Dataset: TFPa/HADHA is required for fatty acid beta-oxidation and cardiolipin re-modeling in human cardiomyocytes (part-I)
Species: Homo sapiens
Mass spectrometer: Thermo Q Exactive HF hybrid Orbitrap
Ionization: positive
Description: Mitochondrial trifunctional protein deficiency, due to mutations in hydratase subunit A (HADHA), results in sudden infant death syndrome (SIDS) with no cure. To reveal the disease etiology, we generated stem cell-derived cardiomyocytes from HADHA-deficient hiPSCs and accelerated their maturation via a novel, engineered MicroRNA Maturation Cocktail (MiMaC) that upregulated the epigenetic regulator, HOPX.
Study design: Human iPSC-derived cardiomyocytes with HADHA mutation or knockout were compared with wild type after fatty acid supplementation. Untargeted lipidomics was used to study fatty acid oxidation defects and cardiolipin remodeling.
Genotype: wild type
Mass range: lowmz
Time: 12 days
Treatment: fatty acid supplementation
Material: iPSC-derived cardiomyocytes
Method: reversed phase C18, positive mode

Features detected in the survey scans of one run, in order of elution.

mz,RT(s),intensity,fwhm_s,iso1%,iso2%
156.1130,6,7.1e5,7,-,-
196.1795,6,1.4e5,10,-,-
214.1085,13,1.5e5,9,-,-
214.0737,13,2.4e5,20,-,-
214.1013,14,4.9e5,8,-,-
142.0038,14,1.3e5,8,-,-
214.1051,14,2.0e5,5,-,-
135.0837,15,1.3e5,15,-,-
156.1130,17,7.3e5,8,-,-
124.0869,17,4.1e5,30,-,-
196.1797,17,1.4e5,12,-,-
214.1002,19,4.4e5,16,-,-
156.1130,22,7.1e5,9,-,-
211.1934,22,1.6e5,2,-,-
186.0542,22,1.5e5,3,-,-
135.0836,22,1.3e5,2,-,-
214.0799,22,6.2e5,17,-,-
269.0878,22,4.0e5,2,-,-
371.2398,22,2.0e5,2,-,-
258.1098,23,7.4e5,2,-,-
216.9225,23,4.9e5,3,-,-
189.0731,23,1.7e5,3,-,-
218.9196,23,1.7e5,3,-,-
155.0538,23,1.5e5,2,-,-
185.1146,23,6.0e5,3,-,-
140.0680,23,4.7e5,2,-,-
130.0498,23,4.0e5,3,-,-
184.0943,23,3.9e5,2,-,-
182.0811,23,3.6e5,3,-,-
172.0942,23,2.1e5,2,-,-
285.1418,23,2.1e5,2,-,-
420.8846,23,1.7e5,3,-,-
488.8719,23,1.7e5,1,-,-
248.1489,23,1.5e5,2,-,-
291.1548,23,1.4e5,3,-,-
136.0481,23,1.4e5,2,-,-
232.8963,23,1.3e5,3,-,-
229.1545,24,1.3e6,2,-,-
226.9512,24,1.2e6,2,-,-
137.0709,24,1.1e6,3,-,-
263.1600,24,1.0e6,2,-,-
232.1541,24,1.0e6,2,10,-
247.1652,24,7.5e5,2,-,-
265.1115,24,7.2e5,2,-,-
214.1404,24,5.6e5,2,-,-
266.1958,24,4.8e5,2,-,-
150.1124,24,4.8e5,2,-,-
430.9133,24,4.6e5,2,-,-
147.0763,24,4.6e5,3,-,-
242.9253,24,4.6e5,2,-,-
362.9260,24,4.3e5,2,-,-
156.0419,24,3.6e5,3,-,-
134.1174,24,3.5e5,2,-,-
262.1648,24,3.4e5,2,-,-
148.0967,24,3.3e5,2,-,-
200.0682,24,3.0e5,2,-,-
176.0656,24,2.9e5,3,-,-
275.1599,24,2.8e5,2,-,-
520.3322,24,2.6e5,4,-,-
235.1647,24,2.5e5,3,-,-
144.1018,24,2.4e5,2,-,-
177.1344,24,2.4e5,3,-,-
378.8999,24,2.3e5,2,-,-
158.1538,24,2.2e5,3,-,-
164.1279,24,2.0e5,2,-,-
453.1668,24,2.0e5,3,-,-
169.0582,24,1.9e5,3,-,-
146.0922,24,1.8e5,2,-,-
294.9388,24,1.8e5,2,-,-
158.9639,24,1.7e5,2,-,-
219.1336,24,1.6e5,2,-,-
164.0916,24,1.5e5,2,-,-
190.1073,24,1.3e5,3,-,-
261.1807,24,1.5e6,2,14,-
166.0862,24,1.4e6,3,7,7
175.0016,24,1.3e6,2,3,7
159.0274,24,1.3e6,4,-,-
245.1858,24,1.3e6,2,13,-
139.0502,24,1.2e6,2,-,-
167.0927,24,1.2e6,2,8,-
244.1542,24,1.1e6,2,11,-
121.0396,24,1.0e6,2,-,-
261.1307,24,9.3e5,2,-,-
189.0522,24,9.0e5,2,-,-
388.2539,24,7.7e5,3,17,-
233.0784,24,6.4e5,2,-,-
277.1047,24,6.2e5,2,-,-
214.1016,24,5.9e5,16,-,-
432.2799,24,5.4e5,4,20,-
143.1178,24,5.2e5,2,-,-
175.1188,24,4.6e5,3,-,-
252.0454,24,4.2e5,3,-,-
205.0970,24,3.9e5,3,-,-
476.3062,24,3.8e5,4,-,-
150.0582,24,3.7e5,2,-,-
174.1488,24,3.4e5,2,-,-
267.1449,24,3.3e5,2,-,-
188.0706,24,2.3e5,3,-,-
130.0862,24,2.1e5,2,-,-
126.0661,24,1.6e5,2,-,-
